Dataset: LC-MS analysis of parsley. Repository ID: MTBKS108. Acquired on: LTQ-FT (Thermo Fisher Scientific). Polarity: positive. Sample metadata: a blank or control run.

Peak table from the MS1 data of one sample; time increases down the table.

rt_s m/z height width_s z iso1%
3870 394.930 7.1e3 37 - -
3872 343.266 9.7e3 122 1 19
3872 327.271 9.7e3 19 - -
3876 614.360 8.1e3 13 - -
3880 552.911 1.1e4 15 - -
3880 358.368 8.4e3 39 - -
3880 394.940 5.5e3 15 - -
3882 691.136 1.0e4 17 - -
3889 614.288 1.5e4 7 - -
3889 552.862 1.5e4 13 - -
3889 691.076 1.3e4 13 - -
3891 327.271 1.0e4 20 1 23
3893 552.876 1.3e4 24 - -
3893 614.292 5.2e3 26 - -
3896 502.617 8.8e3 24 - -
3896 394.915 7.0e3 11 - -
3898 614.304 1.3e4 15 - -
3898 327.271 8.5e3 13 - -
3898 552.869 7.8e3 11 - -
3900 324.207 1.2e4 32 - -
3900 691.091 1.2e4 20 - -
3900 394.917 6.0e3 17 - -
3902 343.266 1.1e4 22 - -
3904 614.313 1.6e4 24 - -
3904 691.100 1.3e4 32 - -
3904 552.884 1.3e4 37 - -
3904 789.825 7.7e3 30 - -
3904 1382.158 6.8e3 17 - -
3908 614.349 1.1e4 11 - -
3908 355.230 6.9e3 45 - -
3911 343.266 1.1e4 37 - -
3911 324.207 1.0e4 11 1 24
3913 691.110 1.4e4 45 - -
3913 502.629 7.3e3 19 - -
3915 357.245 6.3e3 65 - -
3915 1105.742 6.2e3 17 - -
3921 614.335 1.5e4 22 - -
3921 552.901 1.4e4 22 - -
3921 502.640 9.8e3 11 - -
3921 394.930 7.3e3 39 - -
3921 368.604 5.8e3 24 - -
3921 1105.773 5.5e3 22 - -
3921 425.308 5.3e3 43 - -
3924 1382.200 6.9e3 17 - -
3924 691.142 6.0e3 26 - -
3926 394.926 6.7e3 32 - -
3928 552.915 7.9e3 32 - -
3930 324.207 1.2e4 48 - -
3932 327.271 9.6e3 22 1 24
3932 512.272 5.6e3 50 - -
3939 614.349 8.3e3 26 - -
3941 355.230 6.1e3 32 - -
3943 614.323 1.6e4 56 - -
3943 789.837 8.2e3 28 - -
3949 357.245 5.9e3 24 1 30
3952 552.893 1.5e4 56 - -
3952 358.368 8.2e3 82 - -
3954 343.266 1.3e4 118 - -
3956 614.339 1.7e4 37 - -
3956 691.129 1.5e4 82 - -
3956 552.906 1.4e4 22 - -
3956 502.643 9.7e3 32 - -
3956 394.937 7.3e3 80 - -
3956 425.316 6.3e3 30 - -
3958 789.859 8.4e3 58 - -
3958 1105.779 6.5e3 30 - -
3960 381.243 5.2e3 61 - -
3965 324.207 1.3e4 9 - -
3965 691.141 1.3e4 13 - -
3965 327.271 1.1e4 22 1 26
3965 502.650 9.4e3 15 - -
3967 614.354 7.5e3 32 - -
3967 552.918 7.1e3 24 - -
3967 921.496 6.0e3 43 - -
3967 502.657 5.8e3 11 - -
3969 552.909 1.3e4 15 - -
3969 355.230 5.8e3 24 - -
3973 341.250 1.6e4 80 1 21
3975 614.361 1.5e4 13 - -
3975 552.927 1.5e4 9 - -
3975 502.663 8.7e3 15 - -
3975 789.886 7.5e3 13 - -
3978 357.245 7.9e3 41 1 23
3980 355.230 6.8e3 60 - -
3986 614.328 1.6e4 26 - -
3986 691.116 1.4e4 32 - -
3988 614.319 1.4e4 11 - -
3988 552.889 1.2e4 26 - -
3988 691.106 1.2e4 11 - -
3988 502.628 7.1e3 28 - -
3991 552.897 1.4e4 39 - -
3991 921.481 5.6e3 32 - -
3993 341.250 1.7e4 32 - -
3995 325.255 5.4e3 15 - -
3997 324.207 1.3e4 30 - -
3997 502.640 1.0e4 26 - -
3997 394.930 7.9e3 35 - -
3997 1382.189 7.3e3 35 - -
3997 368.606 6.2e3 52 - -
3997 460.749 5.9e3 26 - -
3999 552.882 6.6e3 13 - -
4008 1105.768 6.6e3 43 - -
4010 614.336 1.7e4 26 - -
4010 552.905 1.5e4 24 - -
4010 327.271 1.3e4 41 - -
4014 789.846 8.7e3 62 - -
4016 324.207 1.1e4 21 1 27
4023 512.272 5.7e3 80 - -
4025 789.855 8.5e3 30 - -
4025 552.896 8.0e3 21 - -
4027 502.661 7.3e3 26 - -
4029 614.376 6.6e3 19 - -
4029 552.939 6.4e3 21 - -
4034 359.261 6.5e3 138 - -
4036 614.354 1.7e4 6 - -
4036 552.922 1.4e4 19 - -
4036 691.148 1.4e4 21 - -
4036 789.876 8.4e3 17 - -
4036 394.948 7.1e3 21 - -
4038 381.243 6.5e3 97 - -
4038 357.245 6.4e3 45 1 29
4044 921.506 5.5e3 23 - -
4046 502.640 1.0e4 15 - -
4046 394.933 7.8e3 21 - -
4046 483.072 5.5e3 384 - -
4049 324.207 1.3e4 64 - -
4049 425.326 5.9e3 43 - -
4051 552.916 1.5e4 13 - -
4051 327.271 1.2e4 34 - -
4051 1105.795 7.0e3 43 - -
4051 460.769 5.5e3 41 - -
4053 691.136 1.4e4 43 - -
4053 358.368 9.0e3 195 - -
4053 789.866 8.0e3 17 - -
4055 614.342 1.8e4 26 - -
4055 552.906 1.5e4 15 - -
4055 502.644 9.9e3 23 - -
4055 394.936 8.2e3 41 - -
4055 512.273 5.7e3 32 - -
4055 368.609 5.3e3 21 - -
4059 368.606 6.2e3 38 - -
4059 460.753 5.5e3 47 - -
4063 691.127 1.5e4 21 - -
4063 394.942 6.7e3 56 - -
4066 552.881 1.2e4 11 - -
4066 502.621 8.6e3 15 - -
4066 789.823 7.6e3 11 - -
4066 394.916 5.2e3 11 - -
4070 1382.204 6.8e3 15 - -
4072 614.331 1.7e4 32 - -
4072 552.898 1.2e4 19 - -
4074 341.250 1.8e4 81 - -
4074 691.117 1.3e4 19 - -
4074 518.090 6.0e3 1475 - -
4076 614.319 1.7e4 21 - -
4076 691.105 1.5e4 15 - -
4076 552.889 1.4e4 17 - -
4076 789.841 7.7e3 19 - -
4078 327.271 1.5e4 28 - -
4078 1382.183 6.9e3 17 - -
4078 357.245 6.2e3 47 - -
4080 1105.752 6.9e3 19 - -
4080 368.596 5.3e3 15 - -
4083 394.921 7.0e3 28 - -
4083 395.222 5.2e3 32 - -
4085 691.145 1.1e4 21 - -
4085 552.925 1.1e4 11 - -
4085 502.659 6.6e3 17 - -
4087 614.353 1.3e4 17 - -
4089 552.914 1.5e4 15 - -
4089 394.941 6.8e3 19 - -
4089 512.272 6.2e3 21 - -
4089 1105.802 5.9e3 21 - -
4089 460.762 5.8e3 37 - -
4091 614.340 1.7e4 37 - -
4091 691.131 1.5e4 19 - -
4091 789.859 8.6e3 13 - -
4091 921.495 6.0e3 11 - -
4091 368.609 5.7e3 11 - -
4091 425.316 5.4e3 15 - -
4093 324.207 1.1e4 11 1 24
4098 343.266 1.3e4 43 - -
4098 552.896 1.1e4 28 - -
4098 394.929 6.1e3 24 - -
4100 324.207 1.0e4 13 1 26
4102 327.271 1.4e4 28 1 24
4102 691.103 1.3e4 21 - -
4102 552.883 1.3e4 11 - -
4102 502.624 9.3e3 15 - -
4102 394.920 6.6e3 17 - -
4104 614.325 1.3e4 28 - -
4104 691.112 1.1e4 28 - -
4104 381.243 6.7e3 53 - -
4104 460.740 5.4e3 15 - -
4106 502.645 8.6e3 21 - -
4106 359.261 7.3e3 115 - -
4108 512.272 5.2e3 17 - -
4113 355.230 8.7e3 17 - -
4113 357.245 6.1e3 39 - -
4115 614.349 1.6e4 11 - -
